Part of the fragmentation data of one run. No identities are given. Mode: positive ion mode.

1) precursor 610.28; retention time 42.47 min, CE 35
174.19 3
195.16 18
236.23 9
336.29 3
365.17 15
366.20 5
368.21 11
369.28 3
397.22 97
398.22 23
434.23 3
436.11 14
437.14 3
448.15 100
449.17 24
577.24 24
578.36 8
592.27 4

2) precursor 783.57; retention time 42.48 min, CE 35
239.85 5
341.65 7
355.76 13
495.19 10
500.31 94
501.13 12
502.43 97
503.40 38
504.52 100
505.47 14
518.34 51
519.16 17
520.48 54
521.38 7
522.29 28
522.97 6
528.29 19
530.04 15
574.62 6
599.61 35
600.58 41
627.23 18
641.32 15
642.53 42
652.09 21
671.39 19
684.43 19
685.72 8
704.08 13
723.65 18
724.59 20
725.26 8
733.44 14
740.59 8

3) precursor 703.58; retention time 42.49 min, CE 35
560.52 6
578.56 61
626.41 4
685.24 100

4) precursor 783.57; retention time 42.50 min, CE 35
356.30 7
359.25 3
424.21 6
460.17 5
500.16 11
501.26 9
502.20 21
504.47 9
519.40 23
520.48 3
521.53 6
523.58 9
541.41 9
586.47 4
591.13 5
600.50 19
628.32 7
641.33 12
642.55 100
649.36 10
685.08 4
723.56 15
724.41 7

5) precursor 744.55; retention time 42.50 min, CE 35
603.44 100

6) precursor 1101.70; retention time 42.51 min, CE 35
339.08 5
372.17 3
485.31 17
486.31 6
504.23 5
514.20 4
536.29 4
598.32 3
607.09 12
632.27 5
647.21 28
665.28 100
745.31 5
891.44 6
892.45 6
970.44 4
988.31 3
1043.36 23
1083.62 21

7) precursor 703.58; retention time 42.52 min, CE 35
560.42 8
578.59 49
626.34 3
685.34 100

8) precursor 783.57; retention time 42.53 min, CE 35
245.39 22
308.03 7
319.13 7
335.20 3
355.13 5
393.35 14
429.08 16
500.31 50
501.44 31
502.47 84
504.08 92
504.72 59
505.62 4
518.23 46
519.80 48
520.47 21
522.39 19
583.13 10
600.05 9
600.71 12
641.40 100
642.37 27
660.81 14
703.66 8
706.54 4
708.98 5
719.39 13
723.54 46
724.38 13
733.33 8
740.23 16
765.52 6

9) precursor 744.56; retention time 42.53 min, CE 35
603.41 100

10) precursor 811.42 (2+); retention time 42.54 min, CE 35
308.13 4
439.10 3
538.36 4
625.39 4
665.80 17
666.46 22
680.06 91
680.88 13
681.53 4
722.63 27
723.46 7
727.30 4
728.03 9
736.28 60
736.94 100
737.89 4
787.76 9
788.36 12
789.04 4
793.39 7
994.32 6
995.50 3
1065.37 12
1066.43 8
1164.48 29
1165.50 18
1166.56 8
1221.53 15
1222.51 13
1223.53 4

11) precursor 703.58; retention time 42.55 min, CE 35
560.61 5
578.52 44
626.23 6
685.43 100

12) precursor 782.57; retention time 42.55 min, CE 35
269.32 4
287.33 4
308.16 6
355.24 7
359.55 3
393.30 3
500.35 16
502.30 36
504.62 21
518.41 9
520.39 9
538.32 3
546.51 5
599.72 18
627.65 12
641.50 100
708.47 7
723.28 13
764.22 8

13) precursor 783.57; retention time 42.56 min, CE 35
230.13 5
249.44 13
340.41 9
355.37 61
449.42 5
460.64 7
462.25 17
500.47 30
502.28 27
503.33 58
504.32 59
518.43 100
519.35 6
520.34 70
521.47 6
522.32 38
523.39 10
556.19 6
583.60 15
599.51 22
600.55 10
641.10 34
641.74 47
642.67 9
653.07 14
685.99 20
708.42 15
723.21 10
724.30 11
730.35 7
733.19 16
739.30 6
749.76 4
765.39 12

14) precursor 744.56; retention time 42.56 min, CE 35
603.42 100

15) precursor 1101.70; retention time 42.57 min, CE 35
339.29 6
485.26 19
486.19 7
504.17 6
514.23 5
607.32 12
647.22 27
665.19 100
891.52 5
970.25 6
988.34 3
1043.32 17
1083.58 19

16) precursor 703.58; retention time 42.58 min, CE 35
560.61 5
578.48 47
626.25 6
685.32 100

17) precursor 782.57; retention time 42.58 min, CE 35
261.90 14
263.13 10
341.52 6
355.31 8
500.17 18
502.26 9
504.23 12
516.74 4
518.49 41
522.44 8
555.51 4
598.31 5
599.15 6
641.40 100
684.44 10
707.93 4
723.24 6

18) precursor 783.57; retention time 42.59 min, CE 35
313.32 28
387.27 7
443.90 9
445.23 15
446.35 23
447.95 9
500.35 82
502.22 100
503.23 50
504.41 38
505.42 7
518.26 57
520.44 47
521.64 18
522.38 42
568.70 14
577.51 7
599.49 54
600.46 12
602.25 18
641.43 11
642.21 33
699.75 14
709.94 19
723.46 53
724.41 29
754.21 5

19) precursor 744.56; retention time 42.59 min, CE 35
603.44 100

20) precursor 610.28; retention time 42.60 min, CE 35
174.21 4
195.17 19
236.21 8
365.21 14
366.29 5
368.18 13
397.25 100
398.29 29
434.19 4
436.15 11
448.13 98
449.20 29
577.24 20
578.25 12
592.28 4

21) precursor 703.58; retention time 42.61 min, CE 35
560.49 6
578.51 69
626.41 5
685.29 100

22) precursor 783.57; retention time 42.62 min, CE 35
355.34 34
494.37 7
500.48 23
501.29 63
502.25 89
503.47 17
504.39 30
505.07 17
518.38 26
519.79 16
520.58 7
521.62 26
522.45 14
523.67 19
539.36 11
556.29 10
600.04 14
608.39 7
628.35 12
641.33 32
642.52 100
645.41 8
652.62 26
653.59 10
672.39 12
723.66 16
739.72 12
755.29 12
764.65 7

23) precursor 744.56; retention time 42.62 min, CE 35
603.41 100

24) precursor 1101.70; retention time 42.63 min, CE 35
339.19 7
372.25 4
485.24 14
486.32 8
504.26 6
536.36 3
607.39 11
647.28 27
665.21 100
745.20 5
891.43 6
892.34 8
1042.84 4
1043.46 13
1083.48 21

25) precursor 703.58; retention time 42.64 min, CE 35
578.46 48
626.29 6
685.32 100

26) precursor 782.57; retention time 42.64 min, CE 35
263.40 4
283.22 7
284.62 6
324.50 3
341.48 4
343.08 3
355.41 36
500.39 12
502.37 33
504.31 29
518.32 15
520.40 49
522.58 10
598.73 9
599.58 6
641.49 100
642.55 8
683.64 4
708.01 25
723.26 12
739.20 9

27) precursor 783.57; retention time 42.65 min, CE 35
269.13 12
270.93 10
309.47 14
327.48 12
330.52 19
356.51 12
359.46 9
447.50 14
477.23 9
500.24 14
501.32 100
502.22 43
503.22 18
504.77 39
505.53 14
518.34 7
520.36 39
521.38 6
522.06 15
599.43 12
600.54 14
641.33 48
642.60 92
651.91 16
671.25 8
723.40 7

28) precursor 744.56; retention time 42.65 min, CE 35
603.39 100

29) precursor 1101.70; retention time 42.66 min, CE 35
339.20 6
485.25 14
486.19 12
504.25 6
514.33 3
607.27 9
647.34 28
665.34 100
834.46 3
891.32 4
892.30 3
970.47 4
988.53 3
1043.40 15
1083.63 21

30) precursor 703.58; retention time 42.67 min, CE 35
560.36 5
578.48 58
626.42 5
685.35 100

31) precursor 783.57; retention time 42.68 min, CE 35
319.38 9
355.24 29
445.53 11
478.33 19
500.49 27
501.53 27
502.59 42
503.28 75
504.26 32
505.66 22
518.31 22
520.31 100
521.38 15
522.29 22
523.61 16
555.42 5
599.64 23
600.44 41
641.58 72
642.43 24
644.57 9
652.97 9
659.37 5
667.16 10
670.59 7
671.24 11
699.49 52
723.50 8
739.32 29
755.38 19
765.71 12

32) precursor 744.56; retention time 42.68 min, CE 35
603.44 100

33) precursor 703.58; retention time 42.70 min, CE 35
560.51 7
578.51 46
626.31 8
684.84 10
685.48 100

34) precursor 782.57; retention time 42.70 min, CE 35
261.95 3
269.59 9
355.52 36
439.18 6
440.96 6
443.30 5
500.38 51
502.33 52
504.19 34
520.21 43
548.25 3
598.65 6
599.77 10
627.37 8
641.34 100
683.24 4
723.38 3
728.19 7

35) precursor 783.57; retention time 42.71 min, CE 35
262.25 6
317.56 11
349.39 11
452.93 4
485.20 4
500.41 44
501.21 23
502.42 34
503.34 16
504.43 28
505.26 10
518.10 17
519.65 21
520.29 100
521.36 33
522.15 27
523.49 13
524.23 4
558.64 55
599.26 25
600.39 32
621.31 13
641.50 51
642.44 32
663.43 6
671.30 6
685.71 18
723.83 17
727.35 9
748.70 16
765.39 9

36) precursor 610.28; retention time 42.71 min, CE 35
174.16 3
195.12 18
236.26 10
365.16 15
366.27 4
368.15 11
397.21 100
398.20 26
436.16 13
448.23 100
449.20 24
577.22 25
578.30 8
592.35 4

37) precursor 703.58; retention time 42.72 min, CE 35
560.41 4
578.46 45
626.16 8
685.37 100

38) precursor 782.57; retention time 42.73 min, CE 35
225.01 4
262.25 8
263.22 4
341.37 6
355.37 16
369.16 9
398.43 8
443.57 5
500.27 18
502.48 31
504.39 37
518.30 25
520.33 11
522.03 19
609.52 5
627.20 4
641.38 100
764.30 8

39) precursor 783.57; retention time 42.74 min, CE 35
270.16 14
310.15 17
442.93 5
451.54 10
500.27 21
501.42 18
502.35 89
503.31 13
504.20 36
505.02 9
518.38 17
519.37 14
520.24 31
521.48 7
522.65 8
572.59 18
599.25 19
600.33 19
641.38 100
642.18 3
642.86 12
646.43 5
651.36 16
685.72 5
711.52 10
724.13 14
737.26 7

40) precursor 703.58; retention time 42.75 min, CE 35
560.41 6
578.54 59
626.21 11
685.41 100

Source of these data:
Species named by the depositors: Spinacia oleracea
Acquired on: LTQ-FT (Thermo Fisher Scientific)
Sample: tissue: leaf; cultivar: Wasesaradaakari; organism: Spinacia oleracea; treatment: normal film
